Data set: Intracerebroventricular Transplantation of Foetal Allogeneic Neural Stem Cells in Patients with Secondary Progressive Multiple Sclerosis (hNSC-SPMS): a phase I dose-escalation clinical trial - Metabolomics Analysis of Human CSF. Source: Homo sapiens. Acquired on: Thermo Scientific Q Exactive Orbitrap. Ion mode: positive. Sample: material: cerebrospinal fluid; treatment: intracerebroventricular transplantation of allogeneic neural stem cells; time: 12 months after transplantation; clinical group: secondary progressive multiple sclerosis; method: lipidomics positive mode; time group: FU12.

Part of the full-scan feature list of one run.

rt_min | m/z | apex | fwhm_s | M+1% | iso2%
3.35 | 195.054 | 2.7e4 | 43 | - | -
3.35 | 223.144 | 1.9e4 | 10 | - | -
3.37 | 235.122 | 6.0e4 | 50 | - | -
3.37 | 199.039 | 4.1e4 | 54 | - | -
3.37 | 277.169 | 3.2e4 | 48 | - | -
3.39 | 1202.335 | 1.7e5 | 4 | - | -
3.39 | 1244.362 | 1.3e5 | 4 | 114 | 87
3.39 | 1243.362 | 1.0e5 | 4 | - | -
3.39 | 568.567 | 5.2e4 | 7 | - | -
3.39 | 265.143 | 3.6e4 | 60 | - | -
3.42 | 980.278 | 3.1e5 | 5 | 96 | 90
3.42 | 1022.305 | 1.9e5 | 5 | 94 | -
3.42 | 1021.305 | 1.8e5 | 5 | - | -
3.42 | 642.603 | 7.5e4 | 7 | - | -
3.42 | 607.566 | 6.4e4 | 7 | - | -
3.42 | 341.305 | 4.6e4 | 40 | - | -
3.42 | 601.487 | 3.6e4 | 31 | - | -
3.42 | 203.063 | 3.5e4 | 42 | - | -
3.42 | 239.126 | 2.6e4 | 39 | - | -
3.42 | 457.153 | 2.5e4 | 46 | - | -
3.42 | 420.332 | 2.2e4 | 7 | - | -
3.44 | 1276.354 | 1.6e5 | 5 | 113 | -
3.44 | 1318.382 | 1.2e5 | 5 | 103 | 72
3.44 | 647.459 | 1.2e5 | 7 | 51 | -
3.44 | 1280.353 | 1.0e5 | 4 | - | -
3.44 | 471.214 | 4.6e4 | 57 | - | -
3.44 | 221.099 | 3.4e4 | 48 | - | -
3.46 | 1095.324 | 2.4e5 | 5 | 102 | 98
3.46 | 1392.400 | 6.4e4 | 4 | - | -
3.46 | 263.092 | 4.7e4 | 46 | - | -
3.46 | 738.591 | 3.2e4 | 17 | - | -
3.46 | 160.046 | 3.2e4 | 56 | - | -
3.46 | 221.045 | 1.9e4 | 9 | - | -
3.48 | 1169.342 | 2.7e5 | 5 | 106 | 109
3.48 | 423.214 | 9.6e4 | 100 | - | -
3.48 | 221.135 | 2.6e4 | 43 | - | -
3.48 | 128.107 | 1.7e4 | 12 | - | -
3.50 | 363.157 | 4.2e4 | 64 | - | -
3.50 | 239.101 | 2.3e4 | 22 | - | -
3.52 | 1244.362 | 2.4e5 | 5 | 102 | 60
3.52 | 1243.361 | 1.9e5 | 5 | - | -
3.52 | 660.614 | 1.2e5 | 18 | 51 | -
3.52 | 483.272 | 7.6e4 | 108 | - | -
3.52 | 728.684 | 3.6e4 | 24 | - | -
3.52 | 685.636 | 2.9e4 | 20 | - | -
3.55 | 1317.380 | 1.4e5 | 5 | 118 | -
3.55 | 239.076 | 2.2e4 | 31 | - | -
3.57 | 1351.374 | 3.0e5 | 5 | 111 | 84
3.57 | 1350.373 | 2.2e5 | 5 | - | -
3.57 | 1392.401 | 1.3e5 | 5 | 120 | 89
3.57 | 1391.399 | 7.6e4 | 9 | - | -
3.57 | 223.144 | 1.9e4 | 39 | - | -
3.57 | 297.243 | 1.9e4 | 47 | - | -
3.59 | 1424.391 | 1.5e5 | 5 | 136 | -
3.59 | 727.682 | 7.5e4 | 20 | - | -
3.59 | 1466.419 | 7.4e4 | 8 | - | -
3.59 | 424.217 | 2.8e4 | 63 | - | -
3.59 | 699.650 | 2.5e4 | 12 | - | -
3.59 | 657.604 | 2.1e4 | 5 | - | -
3.59 | 183.113 | 2.0e4 | 48 | - | -
3.61 | 381.167 | 1.7e5 | 64 | 25 | -
3.61 | 530.982 | 8.4e4 | 57 | - | -
3.61 | 546.956 | 7.5e4 | 42 | - | -
3.61 | 768.707 | 6.1e4 | 9 | - | -
3.61 | 674.630 | 4.9e4 | 17 | 52 | -
3.61 | 612.985 | 4.2e4 | 38 | - | -
3.61 | 316.920 | 3.5e4 | 40 | - | -
3.61 | 562.930 | 3.4e4 | 47 | - | -
3.61 | 597.011 | 3.0e4 | 86 | - | -
3.61 | 480.927 | 2.4e4 | 81 | - | -
3.61 | 391.091 | 1.9e4 | 33 | - | -
3.63 | 782.723 | 6.4e4 | 9 | - | -
3.63 | 804.711 | 5.7e4 | 14 | 61 | 42
3.63 | 442.228 | 5.1e4 | 65 | - | -
3.63 | 628.959 | 3.8e4 | 52 | - | -
3.63 | 644.933 | 2.1e4 | 33 | - | -
3.63 | 679.014 | 2.0e4 | 27 | - | -
3.66 | 769.674 | 1.4e5 | 14 | 62 | 25
3.66 | 796.739 | 1.0e5 | 5 | 52 | -
3.66 | 822.754 | 5.0e4 | 5 | - | -
3.66 | 312.326 | 3.1e4 | 85 | - | -
3.66 | 453.225 | 2.4e4 | 34 | - | -
3.66 | 311.314 | 2.2e4 | 53 | - | -
3.66 | 394.346 | 1.8e4 | 26 | - | -
3.66 | 155.118 | 1.6e4 | 37 | - | -
3.68 | 489.225 | 1.0e5 | 61 | 36 | -
3.68 | 810.754 | 8.0e4 | 7 | 51 | -
3.68 | 710.961 | 2.4e4 | 53 | - | -
3.70 | 268.998 | 2.4e5 | 50 | - | -
3.70 | 284.972 | 2.2e5 | 48 | - | -
3.70 | 441.225 | 2.0e5 | 64 | - | -
3.70 | 824.770 | 1.0e5 | 7 | 55 | -
3.70 | 300.946 | 9.6e4 | 43 | - | -
3.70 | 448.979 | 9.3e4 | 59 | - | -
3.70 | 202.969 | 7.5e4 | 42 | - | -
3.70 | 464.953 | 7.4e4 | 40 | - | -
3.70 | 433.005 | 6.6e4 | 69 | - | -
3.70 | 515.008 | 6.3e4 | 63 | - | -
3.70 | 902.817 | 5.2e4 | 10 | - | -
3.70 | 876.801 | 4.7e4 | 10 | - | -
